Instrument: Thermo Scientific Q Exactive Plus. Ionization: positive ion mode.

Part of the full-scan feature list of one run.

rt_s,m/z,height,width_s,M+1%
84,306.166,1.3e6,4,14
84,333.176,9.2e5,4,15
84,375.223,8.1e5,5,-
84,450.161,6.8e5,8,24
85,188.115,2.3e6,4,22
85,142.123,5.5e5,5,-
85,221.092,1.1e6,5,10
86,320.181,8.4e5,4,-
86,115.964,4.9e5,183,-
87,252.109,4.1e6,5,9
87,328.160,3.3e6,5,14
87,246.145,2.7e6,5,11
87,132.094,1.4e6,4,-
87,348.176,1.2e6,5,18
87,86.093,6.2e5,5,-
87,262.038,5.6e5,5,-
88,132.096,3.4e6,4,-
88,241.154,1.5e6,21,13
88,294.118,1.5e6,4,9
88,370.182,1.5e6,5,15
88,276.108,8.5e5,5,-
88,376.171,6.5e5,5,-
88,132.153,5.1e5,4,-
89,343.147,1.7e6,5,11
89,567.190,1.2e6,3,28
89,311.123,1.0e6,5,27
89,276.155,7.1e5,5,-
89,132.117,6.7e5,4,-
89,115.075,5.5e5,7,-
89,353.166,5.1e5,4,-
89,133.099,2.3e6,5,-
89,400.182,1.3e6,5,21
89,552.179,1.2e6,5,21
89,94.065,1.0e6,5,-
89,132.052,8.9e5,5,-
90,132.096,4.3e6,14,-
90,101.023,2.4e6,6,-
90,132.113,6.1e5,6,-
90,306.202,5.5e5,5,-
90,162.055,5.2e5,6,-
91,129.102,2.9e6,5,6
91,487.214,2.4e6,4,22
91,537.168,1.1e6,5,27
91,559.235,7.8e5,5,27
91,201.123,7.3e5,5,-
91,157.097,6.9e5,5,-
91,443.188,6.1e5,4,-
92,334.160,1.5e6,5,17
92,173.128,6.1e5,7,-
92,98.512,2.2e6,15,-
93,151.061,1.2e6,5,-
94,315.177,1.6e6,5,11
94,202.118,6.8e5,5,-
94,515.209,5.7e5,6,-
95,132.151,8.9e5,10,-
95,132.111,1.4e6,9,-
95,132.091,8.6e5,13,-
95,306.177,7.6e5,4,-
95,264.144,5.5e5,8,-
96,113.060,5.5e5,511,-
97,133.099,3.0e6,8,8
97,404.177,1.2e6,5,13
97,239.102,8.9e5,5,16
97,87.093,7.6e5,7,-
97,326.217,5.2e5,10,-
98,327.152,2.3e6,6,-
98,98.512,2.2e6,3,-
98,220.118,1.0e6,42,-
98,207.080,1.0e6,6,-
98,349.089,5.7e5,5,-
98,312.141,1.9e6,11,15
98,370.181,1.2e6,7,18
98,333.115,5.8e5,6,-
99,132.108,4.0e6,8,-
99,347.156,9.2e5,5,17
99,153.060,5.6e5,6,-
99,127.050,5.1e5,8,-
99,282.191,5.0e5,7,-
100,153.066,2.1e6,9,-
100,318.166,6.9e5,13,15
101,328.160,3.2e6,5,12
102,313.154,9.4e5,5,43
102,304.150,6.0e5,7,-
102,360.187,5.7e5,7,11
103,98.512,2.7e6,171,-
103,187.155,1.9e6,7,6
103,182.067,1.4e6,6,6
103,146.081,8.9e5,8,-
103,253.093,7.6e5,9,11
104,232.129,6.8e5,6,11
105,184.060,1.1e6,9,8
105,251.106,9.6e5,6,-
106,265.085,2.0e6,6,8
106,289.150,1.2e6,6,11
106,88.076,3.6e6,7,-
109,196.154,2.2e6,8,8
109,221.092,8.3e5,6,12
110,168.123,2.0e6,8,6
110,89.060,6.2e5,14,-
110,173.078,5.4e5,8,-
112,279.101,7.0e5,6,10
114,434.189,3.3e6,6,20
115,306.166,1.0e6,6,13
115,280.129,6.9e5,6,16
115,158.586,6.9e5,6,17
115,348.140,6.0e5,5,15
117,307.079,5.4e5,11,23
118,333.177,1.0e6,6,11
121,375.187,7.4e5,6,17
121,361.171,9.3e5,19,16
122,320.181,9.2e5,6,13
124,89.079,3.3e6,13,1
125,290.134,1.6e6,7,14
125,348.176,7.9e5,7,17
126,276.155,5.7e5,7,12
128,247.111,5.5e5,22,11
130,253.118,8.3e5,7,13
132,304.150,1.5e6,6,12
132,299.082,1.0e6,9,22
132,334.161,8.7e5,10,14
133,101.060,8.7e5,17,5
137,103.039,5.8e5,16,-
138,135.065,9.7e5,12,6
138,100.112,6.3e5,45,7
138,294.145,5.2e5,7,15
139,316.666,1.2e6,7,27
144,103.054,1.9e6,4,-
145,132.102,3.0e6,107,-
145,362.155,2.1e6,6,16
145,167.056,6.2e5,10,-
145,267.134,3.1e6,7,15
148,311.123,1.5e6,7,14
149,116.071,1.3e6,39,-
149,279.101,5.2e5,7,-
150,186.993,6.1e5,13,-
151,113.964,1.6e6,133,-
151,166.078,1.2e6,9,-
151,304.150,1.1e6,8,15
151,281.113,8.0e5,8,16
154,100.043,5.8e5,5,-
154,120.076,9.0e5,16,-
156,101.073,1.6e6,15,7
157,265.154,1.9e6,11,16
157,127.050,2.6e6,12,7
157,166.078,2.3e6,14,-
157,408.176,5.8e5,8,22
159,107.049,2.7e6,10,-
160,91.054,1.8e6,12,8
160,279.134,8.8e5,8,18
160,347.192,6.4e5,7,16
161,118.065,6.8e5,11,-
162,149.060,3.5e6,9,11
162,107.049,3.4e6,5,8
162,167.084,2.0e6,10,-
163,331.165,1.5e6,7,21
163,231.170,1.4e6,49,11
163,93.070,8.4e5,8,11
163,95.049,5.1e5,10,-
164,186.956,5.4e5,205,-
164,101.079,2.9e6,8,-
164,130.966,7.4e5,169,-
166,158.961,2.4e6,110,3
166,329.182,1.5e6,11,-
168,162.998,5.1e5,336,-
169,412.692,6.5e5,8,42
171,254.160,1.0e6,9,10
171,191.091,9.2e5,11,8
171,376.171,8.3e5,12,15
174,255.145,1.7e6,17,11
174,302.171,1.2e6,10,12
174,238.119,1.1e6,16,11
179,260.160,5.4e5,6,12
179,176.972,5.4e5,103,-
181,203.139,1.2e6,7,10
183,160.097,7.5e5,11,7
183,564.190,7.5e5,8,23
183,348.176,5.8e5,9,15
186,304.150,5.5e5,8,13
186,86.097,1.0e6,6,-
191,86.097,1.4e6,4,-
191,334.197,7.3e5,7,14
191,295.129,1.1e6,7,15
191,139.982,6.0e5,215,-
192,158.961,2.2e6,115,-
193,143.118,2.0e6,7,6
193,86.097,1.7e6,8,-
201,246.145,1.2e6,6,9
203,243.134,4.5e6,7,12
204,212.149,1.4e6,10,7
211,254.160,2.3e6,8,10
211,209.102,1.6e6,8,7
214,317.182,5.5e5,7,14
215,318.166,2.0e6,7,13
216,361.172,1.1e6,6,16
219,91.039,6.1e5,12,-
220,203.139,6.9e5,6,8
220,86.097,1.1e6,7,-
222,143.118,9.3e5,6,7
222,348.176,2.6e6,6,14
222,373.208,4.9e5,4,39
